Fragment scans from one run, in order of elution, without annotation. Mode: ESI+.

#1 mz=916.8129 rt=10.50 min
612.8849 100
613.8918 61
611.8795 43
916.8120 40
59.0632 8
614.8944 7
610.8730 5

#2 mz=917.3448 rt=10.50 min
612.8829 100
917.3406 79
613.8897 77
611.8792 21
614.8952 13
610.9043 3
914.3980 3

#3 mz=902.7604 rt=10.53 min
603.5252 100
602.5208 89
605.5400 78
604.5365 73
885.7788 60
601.5138 57
600.5065 30
629.5414 21
628.5384 17
578.5217 15
579.5242 14
867.7689 10
577.5145 10
599.5023 9

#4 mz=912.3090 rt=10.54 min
912.3163 100
608.8582 24
607.8511 24
609.8636 23
591.5297 19
610.8745 14
894.8694 11
611.8766 10
905.7498 9
612.8864 7
625.5149 6
895.7717 2
613.8890 2
615.5377 2

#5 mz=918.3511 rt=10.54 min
613.8886 100
918.3464 97
614.8947 17
612.8839 16
611.9034 2

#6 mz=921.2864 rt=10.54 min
616.9025 100
615.8972 98
614.8926 65
613.8875 53
577.5135 13
918.3611 10
904.3401 8
578.5269 7
611.8823 7
612.8928 7
617.9088 6
918.4079 5

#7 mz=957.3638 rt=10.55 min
957.3616 100
100.1132 7
59.0631 5
921.2770 4
940.9069 3
939.8254 3
674.5289 2
674.5033 1
763.6602 1
655.5510 1

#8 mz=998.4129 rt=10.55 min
998.4123 100
88.0773 11
100.1138 10
957.8089 8
957.7726 5
939.8289 4
445.1151 3
627.5361 3
956.7937 3
101.1140 2
720.5867 1

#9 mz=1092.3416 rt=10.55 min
195.0364 100
1092.3474 51
1027.8282 46
931.7727 10
856.7872 10
116.9706 8
1057.8651 7
997.7855 3
197.0396 3

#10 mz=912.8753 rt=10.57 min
591.5307 100
632.6295 96
894.8533 79
630.6172 33
895.7762 28
613.5177 25
625.5189 22
614.6259 22
264.2689 20
615.5350 16
599.5010 15
565.5183 14
830.7334 13
627.5331 10

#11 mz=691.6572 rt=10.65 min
370.3557 100
369.3520 87
161.1331 5
147.1175 4
674.5962 4
243.2112 3
135.1177 3
175.1490 3
259.2428 2
233.2269 2
257.2278 2
244.2146 2

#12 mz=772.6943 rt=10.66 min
772.6957 100
100.1132 33
343.1928 16
344.1983 8
369.3451 4
83.0870 3
370.3705 3
370.3390 2
184.0781 2
770.2300 2
343.2203 2
403.2012 1
55.0562 1
184.0704 1

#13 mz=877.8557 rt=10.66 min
578.5176 100
604.5336 92
577.5143 87
603.5300 71
576.5052 29
580.5321 23
860.7753 21
575.5023 17
579.5323 16
606.5468 9
265.2530 8
874.9930 7
580.0960 6
266.2563 4

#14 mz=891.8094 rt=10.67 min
891.8130 100
592.5356 32
604.5343 19
591.5331 17
603.5297 10
881.7468 4
59.0627 3
873.8739 2
618.5533 1
874.7888 1
577.5126 1
888.9256 1
265.2590 1
609.5356 1

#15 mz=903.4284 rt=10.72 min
604.5369 100
603.5334 93
602.5217 47
606.5533 40
601.5186 40
605.5497 34
886.7904 14
630.5513 9
629.5494 6
578.5222 4
577.5165 4
900.9213 3
885.7899 3
576.5059 3

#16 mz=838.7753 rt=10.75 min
838.7859 100
565.5190 60
551.5016 27
579.5352 15
537.4855 13
773.5636 2
761.5005 1
593.5707 1
184.0768 1
593.5448 1

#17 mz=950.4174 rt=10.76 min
950.4040 100
645.9476 69
613.8932 30
629.5453 6
644.9259 6
603.5224 4
646.9521 4
631.5660 3
947.3775 3
756.5281 3
605.5388 2
644.9621 2
603.5483 2
612.8637 2

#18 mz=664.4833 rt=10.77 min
369.3506 100
629.5339 11
647.5648 7
496.2675 7
552.3603 6
440.2155 5
607.3945 3
161.1307 3
495.2626 3
608.4046 3
647.5354 3
203.1824 2

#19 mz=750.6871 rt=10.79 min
100.1122 100
369.3482 70
663.4809 36
101.1164 35
102.0934 14
733.4810 13
319.1995 10
370.3662 9
195.0347 9
732.5392 8
83.0876 7
381.2151 6
371.3650 6
319.1846 5

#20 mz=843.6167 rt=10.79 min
195.0362 100
843.6170 20
116.9691 4

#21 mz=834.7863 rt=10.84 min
561.5220 100
834.7798 92
537.5222 71
575.5044 23
563.5366 20
774.5798 15
535.5056 14
817.7637 12
589.5546 6
577.5150 5
549.4903 3
345.2090 3
369.3531 3

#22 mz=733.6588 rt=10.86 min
733.6624 100
369.3513 35
59.0632 23
648.5600 9
184.0758 9
239.0040 6
715.4895 4
276.2220 3
184.0945 2
125.0004 1
370.3406 1

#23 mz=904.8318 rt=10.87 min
605.5455 100
603.5300 73
904.8245 61
631.5630 36
577.5159 33
607.5573 20
887.8019 16
607.1605 9
265.2522 7
901.9287 6
606.5862 5
606.9519 4
339.2897 4
575.5010 3

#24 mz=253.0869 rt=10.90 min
195.0363 100
116.9688 80
59.0631 44
253.0893 12
134.9787 6
152.9885 3
114.9528 3
88.9377 3

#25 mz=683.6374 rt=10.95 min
683.6325 100
59.0628 35
369.3511 23
384.3655 7
666.4590 6
623.2926 6
341.0263 6
385.3913 5
287.2599 5
385.3691 4
427.0081 3
386.3647 3
370.3730 3
578.5600 3

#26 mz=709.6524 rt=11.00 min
709.6570 100
59.0625 33
369.3492 4
195.0367 4
607.5685 4
177.1119 3
369.3718 3
648.5797 2
133.0862 2
691.6649 2
700.9021 1
594.5109 1
648.5905 1
341.3004 1

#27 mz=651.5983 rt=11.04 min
651.6080 100
369.3528 38
363.3261 22
375.3282 6
81.0719 3
349.3119 2
243.2107 2
287.2729 2
161.1327 2
195.0369 1
389.3413 1
135.1166 1
175.1491 1
189.1642 1

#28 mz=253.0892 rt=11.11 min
195.0364 100
116.9683 76
59.0631 44
253.0907 12
134.9793 6
114.9527 3
88.9373 3
152.9889 3
193.0030 2

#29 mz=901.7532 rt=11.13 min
602.5194 100
604.5393 72
601.5177 57
603.5322 26
884.7920 11
884.7639 11
899.0052 6
600.5110 6
603.5643 6
866.7716 6
600.6004 5
628.5339 5
619.6500 5
884.8297 4

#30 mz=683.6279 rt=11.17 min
683.6273 100
384.3751 28
59.0630 24
383.3683 17
370.3607 12
369.3534 11
666.4692 6
314.2868 4
370.3453 4
147.1155 3
427.2982 2
195.0418 2
135.1192 2
497.2662 1

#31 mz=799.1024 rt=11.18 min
411.0492 100
217.0189 56
605.0760 34
799.1083 18
587.0608 4
393.0364 4

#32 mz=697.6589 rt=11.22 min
697.6565 100
582.5500 56
59.0621 43
397.3739 25
398.3954 25
580.5413 18
503.2888 14
100.1114 12
369.3796 10
177.1119 7
559.4100 5
309.2741 5
680.3890 4
591.8492 4

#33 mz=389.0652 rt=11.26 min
195.0366 100
116.9684 28
371.0547 20
389.0658 7
134.9787 4

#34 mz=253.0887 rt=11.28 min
195.0374 100
116.9686 72
59.0635 39
253.0914 12
134.9790 7
152.9885 3
114.9529 3
88.9378 3

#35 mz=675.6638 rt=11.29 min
640.6281 100
360.3526 14
675.6633 8

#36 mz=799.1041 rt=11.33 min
411.0473 100
217.0180 57
605.0736 34
799.1028 18
587.0625 3
393.0367 3

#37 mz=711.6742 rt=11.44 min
59.0628 100
369.3579 32
217.0150 13
370.3583 10
693.6017 8
195.0306 7
100.1154 4
195.0394 4

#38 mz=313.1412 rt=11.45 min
149.0241 100
91.0542 64
205.0826 26
269.0366 17
295.0970 16
133.1048 9
59.0624 8
187.0323 7
296.1987 5
105.0295 5
296.1805 4
133.9715 3
238.1135 3
228.0433 3

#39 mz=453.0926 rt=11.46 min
259.0654 100
217.0183 32
453.0947 28

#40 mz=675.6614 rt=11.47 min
640.6263 100
360.3537 15
675.6624 7

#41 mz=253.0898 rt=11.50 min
195.0358 100
116.9678 75
59.0625 39
253.0880 10
134.9783 6
114.9531 4
88.9367 3
152.9887 2

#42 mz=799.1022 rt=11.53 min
411.0472 100
217.0181 58
605.0757 32
799.1024 17
587.0678 4
393.0378 3

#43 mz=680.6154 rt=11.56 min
680.6194 100
663.4497 61
607.3915 17
551.3279 14
495.2661 14
439.2030 4

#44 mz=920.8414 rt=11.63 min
623.5746 100
920.8412 82
369.3515 15
647.5764 11
367.3392 4
535.4752 2

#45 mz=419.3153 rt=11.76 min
419.3129 100
149.0240 93
314.9848 50
195.0359 30
275.1634 24
71.0872 21
384.3253 19
127.1496 17
293.1765 17
85.1025 15
332.9899 12
402.3459 11
299.0111 11
57.0727 8

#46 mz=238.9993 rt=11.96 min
239.0001 100
116.9683 62
197.0409 55
163.0755 37
117.9716 20
105.0340 17
196.0389 17
180.9789 8
80.9492 6
118.9744 6
195.0352 5
88.9372 5
59.0509 5
114.9539 3

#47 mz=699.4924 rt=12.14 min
699.4924 100
601.5140 26
579.5333 20
664.6376 3
697.2745 1
120.9678 1
639.1490 1
505.2509 1
253.2543 1
217.0210 1
429.2390 1
505.3391 1
617.5021 1
664.6072 1

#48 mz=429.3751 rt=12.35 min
429.3728 100
371.0565 80
195.0364 40
383.3314 39
165.0917 22
329.0102 13
116.9683 11
235.0686 9
193.0185 6
371.1643 6
311.0016 4
59.0631 4
237.0843 4
268.9482 4

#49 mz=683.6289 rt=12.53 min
683.6265 100
59.0630 23
666.4634 16
623.3021 4
610.4015 4
579.5524 4
623.3314 3
237.0885 3
545.2951 3
489.3958 3
554.3690 3
665.3886 3
579.5308 2
370.3687 2

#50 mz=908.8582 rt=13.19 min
607.5645 100
908.8552 96

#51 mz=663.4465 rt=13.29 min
663.4522 100
495.2663 30
607.3900 29
551.3275 25
439.2024 8
469.3276 4
217.0155 4
455.0121 3
195.0344 2
603.2364 2
238.9984 2
383.1372 1
469.0673 1
259.0692 1

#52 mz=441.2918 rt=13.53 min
441.2973 100
381.0125 11
261.0266 9
383.3144 8
380.9568 8
217.0169 6
59.0627 5
364.1956 4
195.0365 3
182.9961 3
260.9618 3
259.0630 3
321.0506 3
381.0775 3

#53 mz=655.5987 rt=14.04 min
638.3093 100
59.0618 61
237.0823 56
582.2469 30
595.9276 28
595.2672 25
195.0404 22
461.3027 19
461.2481 17
620.5573 14
517.3978 13
517.3608 10
461.3709 9
461.3936 6

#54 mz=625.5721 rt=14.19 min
237.0835 100
607.5613 70
195.0366 52
431.1099 40
341.3107 12
371.0537 8
487.3683 6
565.2231 6
238.0831 6
116.9683 6
217.0182 5
59.0621 3
134.9799 3
567.3557 2

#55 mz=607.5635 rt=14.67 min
607.5651 100
413.2672 22
217.0170 11
195.0348 2
495.2628 2
371.0502 2
371.2750 1
551.3355 1
547.9377 1
413.3277 1
267.2691 1
413.3670 1
605.6370 1
413.0920 1

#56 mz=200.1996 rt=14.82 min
98.9761 100
200.2008 46
140.0019 15
158.9967 9
159.0326 7
54.9876 6
71.9536 5
114.0921 5
116.9858 2

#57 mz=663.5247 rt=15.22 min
663.5267 100
607.3907 74
495.2651 70
551.3281 66
439.2043 24
383.1398 8
469.3294 8
603.2422 4
369.3512 4
217.0195 3
327.0783 3
195.0333 3
603.3907 2

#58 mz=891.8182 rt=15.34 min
891.8051 100
59.0630 4
809.6158 2
806.5530 2
604.5569 2
592.5206 1
833.6052 1
787.9859 1
743.4424 1
727.8593 1
809.5546 1
831.7278 1
365.1120 1
195.0317 1

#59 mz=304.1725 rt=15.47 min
113.0602 100
304.1753 19
287.1508 16
262.9818 15
183.9526 12
69.0355 7
199.1718 5
111.1183 4
98.9760 4
104.9925 4
243.9778 3
244.0094 3
159.0337 2
287.2246 2

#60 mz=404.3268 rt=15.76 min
369.2999 100
363.0777 10
387.3241 10
59.0624 10
341.3042 7
343.9846 6
283.9220 5
281.0503 5
214.9537 4
343.9361 4
210.1624 4
239.9373 3
223.0636 3
343.9666 3

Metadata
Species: Homo sapiens
Clinical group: healthy control
Method: positive mode QTOF
Material: fasted plasma
Project: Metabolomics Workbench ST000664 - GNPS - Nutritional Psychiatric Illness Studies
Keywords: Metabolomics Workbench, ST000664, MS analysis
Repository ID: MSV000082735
